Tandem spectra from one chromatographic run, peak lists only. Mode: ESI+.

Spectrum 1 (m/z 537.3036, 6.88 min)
strong (>30%): 537.304 535.323
weak (<5%): 535.243

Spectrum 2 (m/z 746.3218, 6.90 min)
strong (>30%): 746.318
medium (5-30%): 431.103 432.108 573.481 430.085
weak (<5%): 430.117 743.287

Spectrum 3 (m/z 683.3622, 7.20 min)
strong (>30%): 461.236 683.361
medium (5-30%): 462.239 622.035
weak (<5%): 665.344 171.137 589.248 463.252 666.357 242.287

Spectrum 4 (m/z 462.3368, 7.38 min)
strong (>30%): 462.337
medium (5-30%): 314.287
weak (<5%): 269.139 448.308 315.288 131.046 107.044

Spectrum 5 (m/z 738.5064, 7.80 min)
strong (>30%): 738.507
weak (<5%): 599.512 306.281

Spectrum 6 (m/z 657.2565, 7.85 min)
strong (>30%): 597.234 598.238
medium (5-30%): 569.239 599.237 657.259 570.242 595.171 654.307 629.261 599.169 600.238 596.173 630.260 571.241
weak (<5%): 655.185 601.264 468.178 628.252 655.295 655.345 600.166 497.169

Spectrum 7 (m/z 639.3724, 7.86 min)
strong (>30%): 639.372
medium (5-30%): 607.254 608.257 547.233
weak (<5%): 636.291 576.269 552.234 548.234 609.263 621.227 637.294 579.225 575.224 535.231 637.239 580.226 480.214 155.087 474.209 299.179 549.252 293.229 577.277 524.241 553.242 477.225 536.240 580.194

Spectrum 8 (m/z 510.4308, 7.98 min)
strong (>30%): 510.431
medium (5-30%): 424.394 425.398
weak (<5%): 426.400

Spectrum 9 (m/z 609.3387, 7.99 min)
strong (>30%): 609.339 550.256
medium (5-30%): 565.278 270.313 607.255 551.264 566.285 271.317 301.067 337.202

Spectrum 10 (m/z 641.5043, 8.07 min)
strong (>30%): 641.503
medium (5-30%): 218.117 147.043 424.394 425.397
weak (<5%): 219.120 639.406 148.048 639.246 133.087 426.406

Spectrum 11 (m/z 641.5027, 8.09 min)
strong (>30%): 641.504
medium (5-30%): 218.115 147.044 424.395 425.399 639.400
weak (<5%): 133.085 148.047 639.256 639.326 581.358 621.405 498.418 219.123

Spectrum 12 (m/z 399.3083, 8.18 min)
strong (>30%): 399.308
medium (5-30%): 337.205
weak (<5%): 331.213 319.192 198.968 356.216 163.013 355.214 338.208

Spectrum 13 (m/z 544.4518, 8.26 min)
strong (>30%): 544.452 424.394
medium (5-30%): 121.066 425.395 256.035 393.166
weak (<5%): 306.123 392.160 223.040 323.091 257.040 324.097 237.052 541.277 253.222 185.023 122.073

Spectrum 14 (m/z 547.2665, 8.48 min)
strong (>30%): 545.404 376.127
medium (5-30%): 394.139 216.112 529.256 377.135 325.139 547.269 201.014 395.146 530.255 217.116 215.104 256.034 255.027
weak (<5%): 476.220 345.109 326.148 545.247 409.161 333.070 245.114 521.242 477.232 109.028 172.013 497.223 378.146

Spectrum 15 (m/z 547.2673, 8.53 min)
strong (>30%): 533.255 545.400 376.131
medium (5-30%): 216.110 394.142 534.256 377.133 325.142 201.017 395.148 529.256 523.269 476.218 460.227 450.236 461.229 477.252 476.257 478.242 409.172 522.243 200.008 215.106
weak (<5%): 494.284 530.264 544.460

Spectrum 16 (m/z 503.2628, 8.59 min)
strong (>30%): 503.261 501.374
weak (<5%): 447.200

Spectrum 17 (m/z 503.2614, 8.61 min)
strong (>30%): 501.376
medium (5-30%): 503.261

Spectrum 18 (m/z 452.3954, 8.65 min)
strong (>30%): 282.277 300.289
medium (5-30%): 270.276 283.282 89.063 271.285

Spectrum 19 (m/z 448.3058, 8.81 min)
strong (>30%): 250.179 294.171
medium (5-30%): 137.132 251.183 448.308 295.174 236.127
weak (<5%): 177.126 238.109 95.085 81.070 158.046 234.152 170.045 206.152 232.171 112.040 100.040

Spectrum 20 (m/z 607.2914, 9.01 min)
strong (>30%): 607.292
medium (5-30%): 533.255 535.270 534.259
weak (<5%): 536.273 461.233 460.227 447.219 519.240 563.299 578.251 537.275 579.296 462.239 505.224 506.234 561.252

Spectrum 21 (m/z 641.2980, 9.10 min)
strong (>30%): 638.297 599.285 641.297
medium (5-30%): 578.273 639.302 598.284 637.297 577.273 600.287 555.300 579.287 597.303 610.300 582.277 517.396 556.290 549.268 581.272 576.269
weak (<5%): 609.303 440.225 593.279 511.270 639.414

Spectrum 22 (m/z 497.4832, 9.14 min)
strong (>30%): 208.206 494.568 497.483 344.332 495.565
medium (5-30%): 345.336 494.470 262.251 209.210 495.475 263.254 426.411
weak (<5%): 70.067 206.193 428.425 225.236

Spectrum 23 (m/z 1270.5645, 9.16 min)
strong (>30%): 635.286 636.292
medium (5-30%): 637.293
weak (<5%): 657.271 638.294

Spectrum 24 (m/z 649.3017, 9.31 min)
strong (>30%): 649.302 575.265
medium (5-30%): 576.268 577.275 621.307 547.270
weak (<5%): 622.312 603.257 578.282 548.271 549.285 475.212 501.226 604.265 487.211 474.203 473.196 488.217 447.219 550.288 476.209 529.224

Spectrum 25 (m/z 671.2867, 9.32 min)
strong (>30%): 671.285
medium (5-30%): 627.317 639.281 611.284 628.322 595.294 551.269 612.292 552.271 640.278
weak (<5%): 596.298 525.286 524.278 567.300 567.271 613.298 508.275 509.263 584.302 526.291 540.305 569.278 553.281 568.296 599.263 641.289 535.261 539.302

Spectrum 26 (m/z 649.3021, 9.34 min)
strong (>30%): 649.302 575.266
medium (5-30%): 576.270 577.277 621.308 547.270
weak (<5%): 622.309 603.264 549.287 578.282 548.271 475.214 474.207 501.221 487.217 604.270 530.230 476.210 593.272 447.215 488.217

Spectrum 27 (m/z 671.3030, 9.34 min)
strong (>30%): 627.318 639.283 611.287 628.320 551.267 595.291 612.291
medium (5-30%): 552.272 640.285 567.299 524.280 525.282 596.291 613.299 508.283 540.304 535.270 539.299 568.300 629.323 553.272 584.302 523.270 509.256 536.277 510.260 597.273 641.283

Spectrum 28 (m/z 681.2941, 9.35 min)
strong (>30%): 649.264 563.270 650.268 681.294
medium (5-30%): 564.271 622.272 607.255 517.219 651.277 621.274 678.338 573.250 523.465 589.243 524.471 647.284 608.258 575.261 494.226 479.210 648.282 565.267 525.469 679.333 518.212 590.252 664.625 298.272

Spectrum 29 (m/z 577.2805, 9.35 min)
strong (>30%): 577.281
medium (5-30%): 549.281 476.220
weak (<5%): 477.225 559.276 561.290 550.290 420.237 521.303 562.265 490.230 521.256 551.282 531.235 421.239 532.248 477.179 574.481 561.234 449.230

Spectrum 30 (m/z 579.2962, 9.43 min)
strong (>30%): 561.285 562.289 579.297
medium (5-30%): 577.279 563.292 461.232 460.225
weak (<5%): 549.287 533.254 462.234 476.224 551.268 534.253

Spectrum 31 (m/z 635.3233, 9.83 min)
strong (>30%): 635.323
medium (5-30%): 561.285 563.299 562.289
weak (<5%): 564.305 607.293 589.281 461.231 533.258 459.213 460.225 534.261 608.297 473.228 462.239

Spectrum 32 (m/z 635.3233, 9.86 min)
strong (>30%): 635.324
medium (5-30%): 561.287 562.290 563.301
weak (<5%): 607.293 564.305 461.233 589.282 533.256 460.225 608.297 534.262 459.218 462.238 535.270 590.285

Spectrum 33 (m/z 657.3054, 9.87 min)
strong (>30%): 657.305
weak (<5%): 585.281 249.111 539.238 586.285 540.236 599.267

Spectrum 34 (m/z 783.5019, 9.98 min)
strong (>30%): 184.073
medium (5-30%): 783.501 185.076
weak (<5%): 519.291 505.277

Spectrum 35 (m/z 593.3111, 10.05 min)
strong (>30%): 561.283 593.312 562.291
medium (5-30%): 591.300 461.231 563.294 460.227 533.252 462.239
weak (<5%): 565.318 336.258 335.266 135.115 546.265

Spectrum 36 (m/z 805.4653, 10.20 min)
strong (>30%): 679.452 805.463 335.256 680.459 497.311 184.073
medium (5-30%): 335.151 681.464 410.188 336.261 336.154 261.219 801.532 498.309 697.466 337.152 363.212 409.186 623.511 575.504 595.471 149.001 407.175 121.101 747.504 277.177
weak (<5%): 149.132 571.245

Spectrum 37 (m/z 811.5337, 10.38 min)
strong (>30%): 811.534
medium (5-30%): 184.074 519.290 533.312
weak (<5%): 808.590 146.984 349.274 563.380 550.498 520.282 135.117 261.220 625.516 335.271 447.298

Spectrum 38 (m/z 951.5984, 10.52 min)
strong (>30%): 951.602
weak (<5%): 681.343 328.294 336.260 327.292 673.375 335.258 682.352 588.505 261.223 789.544

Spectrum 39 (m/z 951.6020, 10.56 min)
strong (>30%): 951.599
medium (5-30%): 184.070
weak (<5%): 681.350 575.498

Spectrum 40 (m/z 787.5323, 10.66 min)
strong (>30%): 184.073 787.534
medium (5-30%): 784.587 509.309 519.291 185.078
weak (<5%): 335.257 785.589 190.901 786.022 511.284 510.311 277.180

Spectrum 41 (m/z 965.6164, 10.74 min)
strong (>30%): 965.618
weak (<5%): 681.346 341.304 336.260 342.309 335.257 687.396 682.356 602.522 803.570 261.217 837.515 683.352

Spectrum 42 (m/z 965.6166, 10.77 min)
strong (>30%): 965.617
weak (<5%): 681.350 341.304 335.256 336.259 682.349 342.307 687.401 337.267 602.525 689.407 261.220 343.317

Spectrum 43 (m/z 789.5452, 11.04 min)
strong (>30%): 789.549
medium (5-30%): 519.292 511.323
weak (<5%): 520.297 335.259 512.326 184.075 328.291 327.289 336.266 262.225 261.223 614.449 521.300

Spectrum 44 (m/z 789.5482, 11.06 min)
strong (>30%): 789.549
medium (5-30%): 519.294 511.324
weak (<5%): 520.294 184.074 512.328 335.258 198.973 353.298 336.263 277.180 614.442 327.287 497.311 185.039 521.296 328.294 525.339 91.039

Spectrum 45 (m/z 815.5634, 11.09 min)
strong (>30%): 815.564
medium (5-30%): 655.544 519.291 537.343
weak (<5%): 656.551 520.300 354.306 538.346 353.299 335.257 656.500 497.308 135.116 813.624 187.037 533.280

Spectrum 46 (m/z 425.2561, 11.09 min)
strong (>30%): 165.090
medium (5-30%): 191.106 177.091 163.110 149.093 173.096 219.145 137.095
weak (<5%): 179.108 275.209

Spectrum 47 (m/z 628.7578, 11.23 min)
strong (>30%): 628.758
medium (5-30%): 626.095

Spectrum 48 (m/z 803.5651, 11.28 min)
strong (>30%): 803.565
medium (5-30%): 519.294 525.339
weak (<5%): 520.292 526.341 335.257 341.306 336.261 521.299 342.308 261.226 267.271

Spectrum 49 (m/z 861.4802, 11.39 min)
strong (>30%): 861.477
medium (5-30%): 583.253 605.235
weak (<5%): 606.235 805.613 270.986 323.194 859.454

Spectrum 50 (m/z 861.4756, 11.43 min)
strong (>30%): 861.477
medium (5-30%): 605.237
weak (<5%): 583.253 606.238 791.567 270.988

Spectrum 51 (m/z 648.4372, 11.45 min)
strong (>30%): 648.439
weak (<5%): 389.258 452.788 505.328

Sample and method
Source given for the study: food metagenome
Acquired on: maXis
Sample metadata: material: lime leaf; extract: ethanol; method: dilution 1x
Project: GFOP - Food - Plate16 fruit/veg
Repository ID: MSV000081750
